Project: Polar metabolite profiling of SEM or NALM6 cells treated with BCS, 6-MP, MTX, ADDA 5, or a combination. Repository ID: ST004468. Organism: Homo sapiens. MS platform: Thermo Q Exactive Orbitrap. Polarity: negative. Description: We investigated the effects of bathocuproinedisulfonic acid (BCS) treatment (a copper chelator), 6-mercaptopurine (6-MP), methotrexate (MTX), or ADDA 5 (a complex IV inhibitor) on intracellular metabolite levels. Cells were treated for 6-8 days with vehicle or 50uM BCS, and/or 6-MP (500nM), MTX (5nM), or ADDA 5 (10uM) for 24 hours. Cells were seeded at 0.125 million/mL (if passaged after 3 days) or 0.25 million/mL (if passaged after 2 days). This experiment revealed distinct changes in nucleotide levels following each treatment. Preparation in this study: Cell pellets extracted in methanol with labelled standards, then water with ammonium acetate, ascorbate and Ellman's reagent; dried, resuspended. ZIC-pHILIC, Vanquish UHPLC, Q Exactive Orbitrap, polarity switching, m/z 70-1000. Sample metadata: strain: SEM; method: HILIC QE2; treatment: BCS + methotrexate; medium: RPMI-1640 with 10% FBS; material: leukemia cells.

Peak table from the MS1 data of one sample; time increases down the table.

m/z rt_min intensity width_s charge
292.075 8.49 1.9e5 7 -
245.078 8.49 1.8e5 16 -
352.088 8.49 1.6e5 6 -
447.059 8.49 1.6e5 4 -
497.024 8.49 1.4e5 7 -
351.038 8.51 9.4e5 6 1
323.043 8.51 8.5e5 7 1
362.054 8.51 8.0e5 7 -
288.041 8.51 7.5e5 9 -
319.048 8.51 6.7e5 8 -
403.061 8.51 3.1e5 8 1
160.026 8.51 1.7e6 15 -
145.003 8.51 1.2e6 7 -
118.052 8.51 1.1e6 37 -
100.040 8.51 5.5e5 60 -
217.036 8.51 5.1e5 9 -
350.042 8.51 3.8e5 6 -
261.072 8.51 3.2e5 10 -
361.058 8.51 2.7e5 8 -
347.043 8.51 2.5e5 7 -
305.015 8.51 2.4e5 7 -
297.006 8.51 2.4e5 6 -
331.067 8.51 2.3e5 13 -
331.029 8.51 2.3e5 9 -
396.972 8.51 2.2e5 10 -
383.064 8.51 1.9e5 10 -
322.003 8.51 1.7e5 4 -
253.057 8.51 1.7e5 4 -
267.008 8.51 1.7e5 10 -
318.052 8.51 1.6e5 6 -
236.078 8.51 1.6e5 4 -
378.999 8.51 1.5e5 7 -
367.033 8.51 1.5e5 3 -
259.027 8.51 1.4e5 4 -
387.105 8.51 1.4e5 4 -
272.022 8.51 1.4e5 3 -
466.084 8.53 2.1e5 10 -
362.042 8.54 1.5e6 13 -
229.977 8.54 1.5e6 9 -
235.046 8.54 1.4e6 9 1
249.025 8.54 1.2e6 13 -
298.025 8.54 1.1e6 6 -
316.036 8.54 7.3e5 8 -
375.998 8.54 6.9e5 6 1
344.043 8.54 6.6e5 6 1
358.040 8.54 5.7e5 7 1
333.028 8.54 5.2e5 5 -
88.012 8.54 4.8e5 16 -
222.992 8.54 4.7e5 8 -
73.029 8.54 4.1e5 10 -
435.059 8.54 3.6e5 9 -
405.068 8.54 3.5e5 23 -
445.043 8.54 3.2e5 4 -
373.078 8.54 2.4e5 16 -
229.035 8.54 2.3e5 7 -
427.053 8.54 2.2e5 7 -
410.103 8.54 2.2e5 4 -
511.106 8.54 1.8e5 7 -
495.080 8.54 1.8e5 4 -
357.030 8.54 1.6e5 4 -
467.086 8.54 1.6e5 10 -
449.106 8.54 1.5e5 15 -
344.031 8.55 1.3e6 8 -
425.003 8.55 1.5e5 12 -
379.033 8.56 2.0e6 12 1
320.062 8.56 1.9e6 18 1
390.049 8.56 1.5e6 8 1
182.989 8.56 1.4e6 15 -
247.046 8.56 1.3e6 18 -
214.997 8.56 1.1e6 16 -
313.018 8.56 8.3e5 8 1
292.067 8.56 5.5e5 22 -
389.053 8.56 4.9e5 9 -
408.059 8.56 3.5e5 11 -
297.023 8.56 3.3e5 9 -
193.036 8.56 3.3e5 7 -
408.047 8.56 3.1e5 12 -
423.005 8.56 2.7e5 7 -
391.052 8.56 2.6e5 6 -
405.048 8.56 2.6e5 4 -
494.079 8.56 2.2e5 4 -
247.995 8.56 2.2e5 4 -
393.049 8.56 2.1e5 6 -
465.101 8.56 2.0e5 4 -
288.072 8.56 2.0e5 6 -
312.010 8.56 1.9e5 4 -
295.068 8.56 1.7e5 4 -
491.049 8.56 1.6e5 6 -
354.077 8.56 1.5e5 4 -
346.059 8.56 1.5e5 10 -
83.014 8.58 1.1e6 16 -
127.005 8.58 1.1e6 18 -
301.037 8.58 7.9e5 7 1
283.987 8.58 6.1e5 7 -
86.001 8.58 5.6e5 15 -
202.974 8.58 5.6e5 12 -
140.985 8.58 4.7e5 6 -
512.090 8.58 3.8e5 5 1
232.046 8.58 3.5e5 4 -
281.028 8.58 3.2e5 9 -
273.062 8.58 2.3e5 4 -
352.052 8.58 2.1e5 4 -
277.944 8.58 2.1e5 4 -
374.054 8.58 2.1e5 4 -
437.074 8.58 2.0e5 4 -
507.983 8.58 1.7e5 4 -
311.062 8.58 1.6e5 4 -
334.089 8.58 1.6e5 9 -
342.045 8.58 1.5e5 6 -
360.026 8.58 1.5e5 4 -
145.027 8.61 1.6e6 7 -
409.043 8.61 1.2e6 11 1
378.036 8.61 6.4e5 10 -
112.989 8.61 6.2e5 12 -
406.044 8.61 5.1e5 11 1
216.994 8.61 4.0e5 15 -
361.022 8.61 3.4e5 12 -
398.057 8.61 3.3e5 4 -
244.046 8.61 2.8e5 16 -
405.029 8.61 2.5e5 8 -
233.155 8.61 2.5e5 4 -
578.948 8.61 2.4e5 6 -
264.072 8.61 2.4e5 11 -
540.085 8.61 2.2e5 9 -
586.993 8.61 1.9e5 18 -
248.049 8.61 1.7e5 9 -
246.062 8.61 1.7e5 4 -
373.022 8.61 1.5e5 4 -
403.033 8.61 1.4e5 7 -
406.032 8.61 1.4e5 3 -
439.074 8.63 1.4e5 10 -
85.029 8.63 2.0e6 18 -
134.047 8.63 6.3e5 15 -
515.089 8.63 3.4e5 12 1
395.083 8.63 3.3e5 15 -
407.083 8.63 2.0e5 4 -
333.064 8.63 1.5e5 4 -
343.029 8.63 1.5e5 8 -
308.099 8.66 9.4e5 13 1
215.033 8.66 5.8e5 10 -
226.013 8.66 5.3e5 14 -
244.023 8.66 2.9e5 7 -
400.068 8.66 2.9e5 6 -
117.009 8.66 2.2e5 6 -
196.987 8.66 2.2e5 6 -
145.043 8.66 2.1e5 6 -
366.970 8.66 1.6e5 7 -
377.035 8.66 1.4e5 3 -
292.087 8.66 1.4e5 4 -
393.068 8.66 1.3e5 4 -
141.032 8.68 1.9e6 6 -
96.970 8.68 1.0e6 28 -
228.994 8.68 9.4e5 13 -
208.986 8.68 7.5e5 29 -
401.066 8.68 4.8e5 8 1
371.046 8.68 3.0e5 13 -
324.065 8.68 2.6e5 16 1
228.010 8.68 1.9e5 7 -
424.093 8.68 1.7e5 9 -
487.095 8.68 1.6e5 16 -
423.059 8.68 1.5e5 10 -
231.051 8.71 1.1e6 13 1
393.079 8.71 4.6e5 7 1
123.021 8.71 4.3e5 12 -
506.981 8.71 3.9e5 14 -
220.047 8.71 2.9e5 9 -
246.026 8.71 1.7e5 6 -
562.954 8.73 2.5e5 16 -
364.057 8.73 2.0e6 10 -
423.090 8.73 6.8e5 9 -
395.064 8.73 3.2e5 6 1
114.021 8.73 2.1e5 26 -
349.998 8.73 2.0e5 12 -
440.152 8.73 1.8e5 10 -
286.003 8.73 1.6e5 9 -
402.117 8.73 1.5e5 15 -
189.005 8.73 1.5e5 6 -
396.971 8.73 1.4e5 10 -
374.089 8.75 1.6e5 9 -
305.051 8.76 1.5e6 14 -
242.080 8.76 9.4e5 11 -
234.062 8.76 6.5e5 13 1
211.002 8.76 5.3e5 10 -
391.088 8.76 5.0e5 13 1
123.063 8.76 4.1e5 12 -
162.042 8.76 2.7e5 28 -
432.061 8.76 2.4e5 15 1
138.003 8.76 1.7e5 23 -
309.072 8.76 1.5e5 11 -
363.094 8.76 1.5e5 31 -
74.025 8.76 1.4e5 25 -
375.085 8.77 6.4e5 9 1
484.019 8.77 3.2e5 13 1
226.018 8.77 2.1e5 15 -
448.123 8.77 1.5e5 12 -
130.052 8.78 2.0e6 13 -
369.085 8.78 1.2e6 10 1
165.034 8.78 1.1e6 7 -
179.021 8.78 5.2e5 18 -
292.074 8.78 4.0e5 10 1
237.062 8.78 3.2e5 16 -
258.985 8.78 3.2e5 4 -
155.001 8.78 3.1e5 10 -
352.058 8.78 2.9e5 16 -
307.031 8.78 2.7e5 10 -
259.977 8.78 2.5e5 3 -
173.046 8.78 2.5e5 12 -
333.045 8.78 2.4e5 9 -
116.984 8.78 2.4e5 25 -
162.014 8.78 2.2e5 15 -
325.041 8.78 2.0e5 12 -
397.079 8.78 1.7e5 7 -
86.025 8.78 1.6e5 10 -
263.022 8.78 1.4e5 10 -
439.149 8.80 7.3e5 12 -
294.083 8.80 2.7e5 19 1
125.026 8.80 1.3e6 19 -
353.054 8.80 1.2e6 18 -
139.986 8.80 7.5e5 15 -
155.036 8.80 7.4e5 19 -
215.057 8.80 7.2e5 15 -
233.067 8.80 7.1e5 14 -
155.994 8.80 2.7e5 23 -
137.026 8.80 2.3e5 26 -
153.020 8.80 2.0e5 25 -
226.049 8.80 1.8e5 3 -
125.008 8.80 1.8e5 12 -
127.041 8.80 1.6e5 9 -
223.046 8.80 1.5e5 9 -
317.050 8.80 1.5e5 15 -
174.013 8.80 1.4e5 21 -
405.096 8.80 1.3e5 10 -
373.045 8.82 3.2e5 9 -
393.001 8.82 1.9e5 10 -
280.029 8.83 6.2e5 14 1
284.041 8.83 5.5e5 8 -
139.053 8.83 5.3e5 26 -
422.144 8.83 4.2e5 8 1
197.023 8.83 4.1e5 12 -
357.068 8.83 2.9e5 18 -
355.034 8.83 2.6e5 8 -
251.077 8.83 2.6e5 14 -
368.089 8.83 2.4e5 12 -
185.046 8.83 1.9e5 12 -
345.067 8.83 1.4e5 10 -
177.041 8.83 1.4e5 12 -
171.007 8.85 1.3e6 13 -
308.067 8.85 7.1e5 17 -
353.071 8.85 6.6e5 11 1
256.096 8.85 6.4e5 11 -
143.036 8.85 5.3e5 21 -
336.063 8.85 5.3e5 18 -
318.096 8.85 4.7e5 11 -
187.023 8.85 4.6e5 10 -
252.034 8.85 3.6e5 16 -
331.088 8.85 3.1e5 7 -
295.067 8.85 2.6e5 16 -
354.057 8.85 1.8e5 16 -
199.026 8.85 1.7e5 9 -
185.010 8.85 1.7e5 12 -
156.014 8.85 1.5e5 21 -
494.096 8.85 1.4e5 10 -
291.072 8.88 1.7e6 22 -
165.047 8.88 7.9e5 12 -
163.075 8.88 6.4e5 22 -
469.101 8.88 3.0e5 13 -
159.031 8.88 2.7e5 19 -
143.109 8.88 2.4e5 25 -
98.025 8.88 2.4e5 22 -
664.119 8.88 2.3e5 11 -
81.046 8.88 1.8e5 21 -
167.036 8.88 1.7e5 22 -
451.090 8.88 1.5e5 16 -
170.047 8.88 1.5e5 21 -
439.090 8.90 1.5e6 9 1
199.983 8.90 5.3e5 32 -
154.063 8.90 4.9e5 23 -
287.041 8.90 4.7e5 19 -
219.176 8.90 3.4e5 28 -
92.047 8.90 3.1e5 12 -
186.042 8.90 2.7e5 21 -
229.083 8.90 2.3e5 9 -
367.069 8.90 2.2e5 9 -
145.024 8.90 1.9e5 6 -
124.018 8.90 1.5e5 12 -
242.177 8.90 1.5e5 23 -
381.084 8.92 1.9e5 18 -
563.949 8.93 1.0e6 21 1
321.080 8.93 5.6e5 15 -
438.094 8.93 4.4e5 9 -
377.054 8.93 4.3e5 12 1
145.021 8.93 3.7e5 6 -
193.036 8.93 3.1e5 15 -
255.992 8.93 2.9e5 12 -
428.095 8.93 2.6e5 23 -
380.064 8.93 2.6e5 20 1
165.032 8.93 2.5e5 6 -
123.010 8.93 2.5e5 22 -
199.171 8.93 2.3e5 22 -
407.083 8.93 2.2e5 25 1
364.069 8.93 1.8e5 19 -
167.000 8.93 1.6e5 13 -
181.992 8.93 1.6e5 19 -
376.058 8.93 1.5e5 8 -
163.005 8.93 1.4e5 12 -
325.059 8.93 1.4e5 7 -
247.046 8.95 1.2e6 14 1
229.036 8.95 3.3e5 13 -
168.013 8.95 2.2e6 13 -
151.005 8.95 1.8e6 15 1
383.064 8.95 1.1e6 18 -
276.072 8.95 4.1e5 28 -
382.080 8.95 3.2e5 18 -
172.026 8.95 2.5e5 23 -
378.067 8.95 2.2e5 14 -
226.013 8.95 1.9e5 7 -
325.998 8.95 1.8e5 16 -
246.062 8.95 1.8e5 25 -
136.042 8.95 1.7e5 21 -
212.003 8.95 1.6e5 13 -
402.014 8.95 1.4e5 9 -
377.084 8.97 2.0e5 18 -
133.042 8.98 6.8e5 13 -
419.064 8.98 4.7e5 9 1
271.057 8.98 4.6e5 15 1
377.073 8.98 2.9e5 12 -
170.019 8.98 2.6e5 19 -
274.972 8.98 2.3e5 16 -
128.000 8.98 2.0e5 26 -
137.008 8.98 1.7e5 10 -
115.078 8.98 1.6e5 15 -
437.074 8.98 1.5e5 9 -
409.079 8.98 1.4e5 9 -
351.094 8.98 1.4e5 16 -
119.036 9.00 1.7e6 7 -
335.062 9.00 1.5e6 13 -
137.037 9.00 4.6e5 19 -
465.070 9.00 3.2e5 13 1
320.965 9.00 3.2e5 19 -
155.001 9.00 2.6e5 13 -
106.997 9.00 1.7e5 21 -
138.016 9.00 1.7e5 6 -
164.058 9.00 1.6e5 15 -
184.026 9.00 1.6e5 9 -
407.064 9.00 1.5e5 12 -
169.063 9.02 8.8e5 15 -
436.081 9.02 4.6e5 20 -
213.982 9.02 2.8e5 29 -
144.032 9.02 2.5e5 13 -
266.088 9.02 2.3e5 30 -
401.057 9.02 2.2e5 11 -
345.027 9.02 1.8e5 11 -
389.084 9.02 1.4e5 18 -
346.056 9.04 1.7e6 11 1
409.044 9.04 4.0e5 9 1
212.076 9.05 1.1e6 29 -
168.044 9.05 6.7e5 12 -
102.020 9.05 5.4e5 29 -
383.986 9.05 4.0e5 13 1
333.027 9.05 2.2e5 8 -
445.043 9.05 2.1e5 6 -
454.056 9.05 1.9e5 18 -
73.029 9.05 1.8e5 7 -
140.037 9.05 1.7e5 23 -
335.043 9.07 2.2e6 3 1
364.991 9.07 1.9e6 3 1
363.038 9.07 1.2e6 3 1
391.033 9.07 8.8e5 7 1
586.993 9.07 7.0e5 6 -
334.047 9.07 6.1e5 3 -
319.048 9.07 4.5e5 6 -
275.013 9.07 4.4e5 3 -
362.042 9.07 3.3e5 3 -
390.037 9.07 3.1e5 8 -
381.048 9.07 2.7e5 13 -
362.054 9.07 2.4e5 4 -
379.033 9.07 2.3e5 9 -
362.993 9.07 2.3e5 4 -
408.059 9.07 2.3e5 10 1
290.099 9.07 1.5e5 4 -
245.078 9.07 1.5e5 16 -
334.089 9.07 1.4e5 7 -
332.062 9.07 1.4e5 6 -
378.048 9.07 1.4e5 4 -
662.104 9.07 2.1e6 10 1
71.014 9.07 1.9e6 18 -
151.052 9.07 1.2e6 13 -
80.965 9.07 7.5e5 26 -
149.037 9.07 6.4e5 13 -
317.032 9.07 5.0e5 6 -
171.031 9.07 4.7e5 12 -
246.034 9.07 3.5e5 16 -
148.034 9.07 3.4e5 28 -
166.055 9.07 2.7e5 22 -
421.063 9.07 1.7e5 7 -
233.031 9.07 1.6e5 31 -
290.088 9.07 1.4e5 13 -
540.053 9.09 1.6e6 9 1
349.058 9.09 1.3e6 6 1
390.049 9.09 3.3e5 15 -
